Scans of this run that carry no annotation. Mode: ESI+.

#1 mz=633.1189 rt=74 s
184.072	15
301.140	14
415.257	6
550.325	5
550.349	3
568.337	100
569.436	3
586.224	6
586.455	28
633.121	11

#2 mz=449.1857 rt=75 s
243.018	20
249.164	17
279.176	20
291.251	22
301.145	36
314.211	18
325.227	27
383.332	100
432.179	17
449.182	54

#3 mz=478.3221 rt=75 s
243.020	4
301.140	5
325.225	4
337.273	3
383.202	3
383.329	18
432.178	4
449.188	12
449.343	50
478.321	100

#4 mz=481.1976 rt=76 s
383.331	9
434.254	4
449.189	6
449.343	23
478.321	100
481.197	34

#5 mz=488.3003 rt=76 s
119.086	21
135.080	8
383.330	9
415.209	14
449.189	5
449.347	22
471.277	15
478.321	100
481.201	45
488.299	9

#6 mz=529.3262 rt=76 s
59.063	16
184.072	90
388.285	13
415.212	19
449.344	15
471.270	15
478.320	88
481.202	50
520.345	100
529.324	55

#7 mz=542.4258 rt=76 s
133.086	19
184.072	40
371.227	21
388.290	17
449.347	19
478.323	71
481.199	39
520.339	100
529.326	66
542.424	98

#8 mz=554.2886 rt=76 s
407.254	13
413.269	43
478.321	20
505.234	36
520.336	25
529.323	21
542.337	13
542.424	31
548.276	100
554.291	30

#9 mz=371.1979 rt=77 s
59.063	3
147.115	2
159.020	23
215.083	11
253.142	3
281.210	4
309.206	10
341.096	4
358.258	2
371.197	100

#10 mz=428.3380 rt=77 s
88.113	2
147.117	2
159.019	25
215.083	11
281.208	2
309.207	5
358.263	2
371.199	100

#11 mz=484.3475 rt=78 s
159.018	4
215.082	4
223.051	8
243.019	4
271.202	4
319.046	5
371.198	65
375.107	11
431.171	100
431.261	7

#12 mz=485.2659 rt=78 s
215.082	5
223.053	8
243.015	8
309.209	5
319.051	8
371.198	62
375.108	13
393.313	4
431.175	100
485.264	6

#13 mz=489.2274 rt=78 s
59.063	48
119.086	14
120.089	8
371.199	67
375.113	16
431.171	100
472.276	8
484.337	8
485.275	9
489.225	36

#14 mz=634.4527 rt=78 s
133.085	5
184.073	35
247.213	3
385.274	98
508.280	8
526.292	100
544.342	80
617.413	5
617.435	7
634.452	61

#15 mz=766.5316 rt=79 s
291.233	7
385.274	15
526.292	21
544.343	17
617.433	5
634.448	22
661.455	16
678.478	100
749.506	8
766.533	91

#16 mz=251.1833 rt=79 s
59.051	26
59.057	15
59.063	3
121.032	20
129.066	13
133.060	7
135.072	7
149.025	100
149.061	33

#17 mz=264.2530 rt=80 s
57.074	24
71.088	12
89.058	22
107.073	19
115.070	8
121.025	19
149.028	37
149.057	11
247.224	100
251.051	11

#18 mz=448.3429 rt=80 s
223.052	9
240.269	7
271.200	5
319.047	6
332.331	40
337.219	5
354.247	5
375.115	13
431.172	100
448.342	44

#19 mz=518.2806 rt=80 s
88.112	6
125.000	3
159.065	5
184.072	98
313.275	3
332.330	12
375.113	8
431.175	40
448.343	21
496.336	100

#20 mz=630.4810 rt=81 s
184.072	79
389.266	9
431.176	11
496.338	24
518.325	7
530.235	34
530.280	7
530.339	12
610.345	100
630.479	16

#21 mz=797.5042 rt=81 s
133.085	3
177.111	3
496.337	2
547.336	12
591.358	15
610.352	8
630.468	2
732.548	73
776.575	100
797.504	17

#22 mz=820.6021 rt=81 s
133.085	5
177.110	4
547.335	9
591.359	12
610.349	6
635.383	9
732.549	67
776.570	94
797.506	31
820.596	100

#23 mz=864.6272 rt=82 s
133.085	4
177.112	3
547.345	3
591.357	5
635.387	14
732.535	36
776.573	56
797.508	20
820.597	100
864.626	57

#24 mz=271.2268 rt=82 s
127.080	10
128.064	6
131.087	31
133.063	13
149.023	97
159.080	55
205.083	11
236.154	12
265.160	100
265.212	14

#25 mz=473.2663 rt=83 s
59.062	63
265.158	3
341.270	3
400.245	3
400.339	77
469.133	10
471.253	3
471.312	2
471.381	2
473.265	100

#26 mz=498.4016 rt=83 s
133.086	6
177.112	3
184.073	8
327.204	11
400.342	44
469.137	6
473.264	100
473.337	3
481.373	5
498.401	32

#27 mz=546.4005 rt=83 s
133.086	9
184.073	35
327.202	9
400.342	40
473.263	100
481.371	11
498.346	15
498.401	37
529.371	23
546.400	84

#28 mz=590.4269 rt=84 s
184.073	11
291.233	10
473.264	19
529.373	15
546.395	31
547.271	27
573.397	19
586.352	12
586.452	18
590.426	100

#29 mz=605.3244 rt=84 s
59.063	8
291.231	11
473.263	11
546.397	16
547.267	15
573.399	21
586.353	7
586.461	11
590.422	100
605.321	49

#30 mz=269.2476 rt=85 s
117.065	9
135.086	10
156.072	7
179.105	22
205.097	16
218.109	21
220.126	20
235.170	100
235.196	15
269.246	33

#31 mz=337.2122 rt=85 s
59.063	100
149.023	9
205.086	4
235.164	4
313.159	3
317.117	27
317.206	5
335.125	28
335.202	5
335.257	5

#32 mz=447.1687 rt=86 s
239.149	54
285.171	20
303.183	24
335.128	22
337.221	18
393.326	39
403.319	18
403.394	20
410.342	41
447.170	100

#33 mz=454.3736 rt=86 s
239.150	26
283.176	24
285.174	22
303.181	16
393.322	22
410.285	16
410.346	26
437.352	29
447.170	100
454.376	45

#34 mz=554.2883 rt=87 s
184.074	56
413.275	32
437.354	28
447.170	63
454.176	50
496.340	46
530.380	36
547.274	35
547.362	56
547.398	100

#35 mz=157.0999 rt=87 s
98.975	10
115.055	59
128.064	8
129.073	8
135.001	7
141.070	100
142.078	85
142.954	6
155.083	11
157.101	63

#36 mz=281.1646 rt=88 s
121.028	10
141.071	11
142.078	16
149.023	52
150.027	76
151.028	100
157.099	11
206.090	9
207.092	16
273.177	66

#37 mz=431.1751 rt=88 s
149.023	39
167.030	4
223.053	4
273.179	7
301.141	100
375.113	8
377.172	32
391.131	12
391.285	15
431.176	46

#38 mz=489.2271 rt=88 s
59.062	16
149.024	20
301.143	100
375.115	13
377.174	23
391.133	15
391.281	12
431.175	97
472.278	9
489.231	32

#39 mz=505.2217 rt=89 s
291.238	12
301.139	27
359.206	25
377.169	12
431.177	47
485.289	17
485.348	58
489.229	15
502.376	100
505.221	15

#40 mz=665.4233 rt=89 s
415.252	31
600.469	100
621.277	11
621.398	82
665.425	59

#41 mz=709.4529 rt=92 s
133.085	4
177.110	5
371.227	37
496.340	3
522.353	5
534.295	5
539.414	6
556.442	100
709.448	36

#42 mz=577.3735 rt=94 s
327.200	4
339.295	3
459.249	22
485.263	9
512.416	18
518.318	53
544.341	32
547.270	15
564.300	6
577.372	100

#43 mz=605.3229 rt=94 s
459.250	12
485.266	6
512.415	10
518.322	26
544.340	17
547.271	7
564.312	3
577.296	3
577.372	100
605.322	13

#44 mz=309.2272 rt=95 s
57.073	17
59.057	64
67.064	16
119.084	32
127.090	22
159.113	43
265.231	32
293.166	12
293.184	17
293.207	100

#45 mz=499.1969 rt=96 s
133.086	6
177.112	7
239.147	3
283.176	75
373.217	4
426.358	21
451.364	21
457.157	8
468.391	100
499.199	42

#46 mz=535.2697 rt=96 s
59.062	24
283.176	9
426.360	5
451.357	5
457.166	3
468.391	23
499.207	17
499.353	6
517.369	82
533.344	100

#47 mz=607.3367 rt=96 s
426.361	5
468.391	24
476.220	8
499.199	16
517.371	59
533.347	77
535.277	100
535.347	23
535.424	6
607.334	11

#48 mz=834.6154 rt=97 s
133.085	5
177.111	4
459.280	21
517.374	5
533.351	8
535.280	9
607.338	3
635.389	7
644.497	100
834.619	74

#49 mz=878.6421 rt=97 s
177.110	4
459.280	11
517.368	4
533.347	4
535.272	4
635.386	11
644.495	71
679.410	4
834.620	100
878.646	50

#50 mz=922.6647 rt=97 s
133.086	3
459.280	9
533.347	3
635.377	4
635.411	3
644.495	62
679.414	8
834.614	100
878.640	89
922.662	49

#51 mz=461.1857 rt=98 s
313.272	81
433.161	11
436.284	23
444.370	36
445.191	59
445.294	52
445.368	16
454.170	16
454.291	100
461.192	24

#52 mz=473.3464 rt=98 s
59.063	26
313.272	18
436.282	5
444.368	11
445.193	15
445.294	13
454.295	21
461.188	12
461.239	6
473.344	100

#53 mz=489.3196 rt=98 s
313.271	8
433.153	3
444.364	5
445.191	8
445.295	8
454.295	13
461.189	3
473.265	34
473.345	100
489.318	76

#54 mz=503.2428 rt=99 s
59.062	14
313.277	4
445.191	8
445.297	4
454.293	7
473.265	27
473.344	82
489.251	5
489.318	100
503.239	14

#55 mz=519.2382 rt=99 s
59.062	6
313.273	7
460.253	32
473.269	32
473.347	80
489.317	100
503.241	26
503.318	9
503.363	7
519.236	10

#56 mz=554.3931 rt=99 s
184.072	13
460.251	39
473.267	15
473.346	40
489.321	42
496.340	64
503.243	11
519.258	7
519.325	100
554.395	10

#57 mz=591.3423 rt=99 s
59.062	12
184.074	22
460.251	32
473.262	10
473.347	31
489.319	40
496.340	100
503.252	10
519.328	79
591.344	66

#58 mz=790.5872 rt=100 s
133.086	5
177.112	5
415.253	4
547.332	18
591.358	13
600.467	22
746.563	97
790.589	100

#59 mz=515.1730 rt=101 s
124.999	2
184.073	88
478.331	3
492.344	5
496.337	38
510.356	100
515.175	15

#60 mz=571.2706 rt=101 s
184.073	19
237.163	6
309.131	3
496.336	4
504.345	5
510.360	10
522.356	100
533.290	21
550.311	22
571.263	29

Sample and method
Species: Mus musculus
Genotype: Abca1/Abcg1 double knockout, cone specific
Time: 1 year old
Material: retinal tissue
Title: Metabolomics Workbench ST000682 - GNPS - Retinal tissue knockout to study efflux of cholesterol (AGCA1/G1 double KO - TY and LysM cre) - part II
